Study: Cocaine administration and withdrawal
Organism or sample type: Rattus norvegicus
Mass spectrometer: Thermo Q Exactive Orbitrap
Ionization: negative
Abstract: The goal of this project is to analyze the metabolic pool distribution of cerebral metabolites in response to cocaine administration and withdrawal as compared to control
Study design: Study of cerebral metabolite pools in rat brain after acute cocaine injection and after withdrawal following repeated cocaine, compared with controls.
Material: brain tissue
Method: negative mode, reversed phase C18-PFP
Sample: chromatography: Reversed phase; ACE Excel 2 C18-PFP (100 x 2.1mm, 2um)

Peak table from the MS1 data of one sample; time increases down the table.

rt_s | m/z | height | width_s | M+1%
328 | 818.7 | 5.8e4 | 2 | -
328 | 626.7 | 5.3e4 | 2 | -
328 | 846.6 | 5.0e4 | 2 | -
328 | 718.5 | 4.3e4 | 3 | -
328 | 281.2 | 1.0e8 | 2 | 20
328 | 562.8 | 2.6e7 | 2 | 35
328 | 562.1 | 3.7e6 | 3 | -
328 | 613.0 | 4.1e5 | 2 | 29
328 | 326.8 | 3.8e5 | 2 | 15
328 | 819.4 | 1.4e5 | 2 | -
328 | 585.6 | 1.3e5 | 2 | -
328 | 615.2 | 1.3e5 | 2 | 7
328 | 889.5 | 1.1e5 | 2 | -
328 | 393.5 | 1.1e5 | 3 | -
328 | 898.7 | 6.9e4 | 3 | -
328 | 635.1 | 6.4e4 | 2 | -
328 | 687.3 | 5.3e4 | 2 | -
328 | 873.6 | 5.2e4 | 4 | -
328 | 713.4 | 4.4e4 | 2 | -
328 | 640.3 | 7.0e5 | 1 | 28
328 | 550.5 | 1.7e5 | 2 | -
328 | 365.1 | 1.3e5 | 2 | -
328 | 313.9 | 9.0e4 | 3 | -
328 | 685.4 | 5.2e4 | 3 | -
328 | 637.6 | 4.4e4 | 2 | -
328 | 918.8 | 4.2e4 | 2 | -
329 | 552.0 | 1.5e5 | 2 | -
329 | 661.8 | 1.1e5 | 3 | -
329 | 715.6 | 7.8e4 | 7 | -
329 | 698.3 | 4.3e4 | 4 | -
329 | 269.3 | 5.7e6 | 3 | 21
329 | 331.3 | 3.0e6 | 2 | 22
329 | 832.6 | 7.1e4 | 5 | -
329 | 327.2 | 5.0e4 | 2 | -
329 | 653.8 | 4.5e4 | 3 | -
329 | 668.2 | 4.3e4 | 2 | -
330 | 302.5 | 7.9e4 | 2 | -
330 | 303.4 | 4.7e4 | 2 | 26
330 | 248.2 | 2.1e5 | 2 | 21
330 | 877.0 | 4.8e4 | 6 | -
330 | 833.6 | 1.2e5 | 5 | 57
330 | 319.3 | 1.1e5 | 2 | 22
331 | 450.3 | 5.4e5 | 2 | 17
331 | 205.2 | 1.1e6 | 1 | 14
331 | 307.3 | 1.0e6 | 2 | 22
331 | 662.3 | 7.1e4 | 3 | -
332 | 357.3 | 1.0e5 | 2 | 27
333 | 295.3 | 6.7e5 | 2 | 23
334 | 500.3 | 3.9e5 | 2 | 30
334 | 394.4 | 4.5e4 | 2 | -
334 | 635.9 | 8.1e4 | 6 | -
334 | 582.0 | 6.3e4 | 2 | 40
334 | 634.8 | 5.4e4 | 2 | -
335 | 318.5 | 2.3e7 | 2 | 19
335 | 317.6 | 6.5e6 | 2 | -
335 | 476.3 | 9.6e5 | 2 | 26
335 | 637.4 | 9.5e5 | 2 | 37
335 | 316.7 | 9.5e5 | 2 | -
335 | 636.4 | 4.7e5 | 2 | -
335 | 364.2 | 1.1e5 | 2 | 12
335 | 559.6 | 1.0e5 | 2 | 41
335 | 315.4 | 4.8e4 | 2 | -
335 | 650.4 | 4.2e4 | 2 | -
335 | 874.0 | 5.3e4 | 3 | -
336 | 346.4 | 1.0e5 | 15 | -
336 | 602.1 | 3.9e5 | 2 | 45
336 | 659.8 | 4.4e4 | 7 | -
336 | 685.7 | 4.3e4 | 3 | -
336 | 283.3 | 3.1e7 | 2 | 20
336 | 566.9 | 2.0e6 | 2 | 27
336 | 615.9 | 2.5e5 | 2 | 25
336 | 565.5 | 8.0e4 | 3 | -
336 | 367.1 | 7.5e4 | 1 | -
336 | 628.8 | 6.4e4 | 4 | 47
336 | 653.4 | 4.9e4 | 2 | -
337 | 329.0 | 1.0e5 | 2 | 27
337 | 615.3 | 9.9e4 | 3 | -
337 | 903.1 | 5.2e4 | 2 | 46
337 | 824.1 | 5.2e4 | 2 | 50
338 | 660.9 | 6.3e4 | 8 | -
338 | 578.0 | 9.0e4 | 2 | 22
338 | 592.0 | 6.6e4 | 2 | 43
339 | 309.3 | 8.0e5 | 2 | 22
340 | 478.3 | 2.6e5 | 2 | 26
340 | 363.1 | 1.5e5 | 2 | 28
340 | 275.3 | 9.3e4 | 2 | 20
340 | 257.3 | 4.3e4 | 2 | 29
341 | 568.0 | 2.0e5 | 2 | 24
341 | 554.1 | 1.6e5 | 2 | 33
341 | 297.3 | 1.3e5 | 2 | 14
341 | 508.5 | 9.4e4 | 9 | 42
341 | 452.3 | 9.3e4 | 2 | 20
342 | 772.0 | 4.2e4 | 7 | 60
343 | 688.5 | 1.1e5 | 10 | 60
343 | 796.2 | 5.2e4 | 8 | -
343 | 580.0 | 5.0e4 | 3 | 33
343 | 594.0 | 4.8e4 | 2 | 30
344 | 662.3 | 4.5e4 | 3 | -
344 | 297.3 | 1.3e5 | 2 | 25
344 | 299.3 | 4.6e4 | 3 | 24
344 | 478.4 | 1.6e6 | 2 | 25
344 | 957.1 | 1.2e5 | 2 | 57
344 | 561.8 | 1.0e5 | 3 | 32
344 | 979.4 | 6.8e4 | 2 | 48
344 | 583.9 | 6.4e4 | 2 | -
345 | 604.1 | 1.2e5 | 2 | 38
345 | 618.1 | 1.1e5 | 2 | 52
345 | 695.5 | 5.5e4 | 2 | 69
346 | 660.8 | 6.2e4 | 18 | 44
347 | 580.1 | 2.2e5 | 2 | 45
347 | 594.0 | 2.1e5 | 2 | -
347 | 579.5 | 4.4e4 | 3 | -
347 | 418.3 | 4.2e4 | 2 | -
347 | 389.2 | 7.7e5 | 2 | 24
347 | 283.3 | 4.3e5 | 2 | 21
347 | 301.3 | 2.8e5 | 2 | 27
347 | 315.2 | 1.1e5 | 2 | 20
347 | 406.9 | 9.3e4 | 2 | 29
347 | 664.0 | 7.1e4 | 4 | -
347 | 834.3 | 6.3e4 | 9 | -
347 | 419.0 | 6.1e4 | 2 | 40
347 | 685.7 | 4.7e4 | 2 | -
348 | 375.1 | 7.5e4 | 2 | 37
348 | 593.3 | 5.8e4 | 3 | -
350 | 277.3 | 6.6e5 | 3 | 18
350 | 394.8 | 2.1e5 | 2 | -
350 | 365.2 | 2.0e5 | 3 | 19
350 | 259.3 | 1.8e5 | 2 | 16
350 | 350.9 | 1.6e5 | 3 | 27
352 | 311.4 | 6.1e5 | 2 | 21
354 | 282.4 | 7.9e4 | 24 | -
354 | 283.3 | 2.7e5 | 4 | 21
354 | 370.8 | 1.9e5 | 3 | 20
355 | 253.3 | 8.4e5 | 2 | 17
355 | 326.8 | 1.7e5 | 2 | 18
355 | 400.9 | 6.6e4 | 4 | 24
355 | 356.9 | 6.2e4 | 3 | 23
355 | 662.9 | 1.2e5 | 10 | -
355 | 582.1 | 5.5e4 | 2 | 40
356 | 367.3 | 4.5e4 | 3 | -
356 | 445.4 | 2.1e5 | 16 | -
356 | 391.3 | 9.1e4 | 4 | -
357 | 345.3 | 3.4e5 | 44 | -
357 | 873.6 | 8.1e4 | 14 | 73
357 | 890.9 | 6.2e4 | 7 | -
357 | 902.2 | 4.4e4 | 11 | -
357 | 645.6 | 7.1e4 | 10 | -
357 | 717.5 | 6.3e4 | 11 | 71
357 | 556.1 | 6.2e4 | 2 | 49
357 | 661.8 | 5.4e4 | 12 | -
357 | 570.0 | 4.5e4 | 2 | -
357 | 415.2 | 2.7e5 | 2 | 32
357 | 759.5 | 9.1e4 | 11 | 68
357 | 327.2 | 5.6e4 | 2 | -
358 | 480.3 | 8.0e5 | 2 | 34
358 | 279.3 | 3.0e5 | 2 | 19
358 | 396.6 | 8.6e4 | 2 | -
358 | 352.9 | 6.0e4 | 3 | -
358 | 832.6 | 5.6e4 | 19 | -
358 | 397.1 | 4.6e4 | 2 | -
358 | 395.5 | 5.7e4 | 7 | -
359 | 902.5 | 5.6e4 | 3 | 71
359 | 375.9 | 5.1e4 | 3 | -
359 | 285.2 | 9.7e5 | 2 | 22
359 | 377.0 | 4.5e5 | 2 | 22
359 | 317.2 | 1.9e5 | 2 | 25
359 | 299.3 | 6.6e4 | 3 | 27
359 | 658.9 | 5.7e4 | 8 | -
360 | 303.3 | 1.2e6 | 2 | 22
360 | 391.2 | 1.1e6 | 2 | 25
360 | 420.6 | 3.5e5 | 3 | 22
360 | 409.0 | 1.7e5 | 2 | 29
360 | 376.3 | 1.2e5 | 2 | -
360 | 831.6 | 7.1e4 | 27 | -
360 | 833.6 | 5.0e4 | 18 | -
360 | 446.5 | 7.9e4 | 15 | -
360 | 743.5 | 4.9e4 | 13 | 64
361 | 559.5 | 8.4e4 | 13 | 52
361 | 582.1 | 2.8e5 | 2 | 31
361 | 596.0 | 2.0e5 | 2 | 29
361 | 665.8 | 6.4e4 | 2 | 27
361 | 417.3 | 4.9e4 | 3 | 41
362 | 403.4 | 5.5e4 | 11 | -
362 | 279.3 | 2.1e6 | 2 | 18
362 | 352.9 | 5.3e5 | 3 | 25
362 | 396.8 | 4.4e5 | 2 | 19
362 | 352.3 | 1.5e5 | 3 | -
362 | 396.0 | 1.0e5 | 3 | -
362 | 564.6 | 5.1e4 | 16 | 48
363 | 742.5 | 1.0e5 | 14 | -
365 | 826.0 | 6.4e4 | 7 | 52
365 | 417.2 | 3.1e5 | 2 | 23
365 | 329.3 | 9.4e4 | 2 | -
369 | 715.5 | 4.7e4 | 8 | 28
370 | 798.0 | 5.6e4 | 7 | 52
371 | 409.4 | 1.6e5 | 3 | 35
371 | 714.5 | 1.0e5 | 8 | -
371 | 305.3 | 6.7e4 | 3 | 19
373 | 687.6 | 5.7e4 | 6 | 44
376 | 400.9 | 5.9e4 | 5 | 7
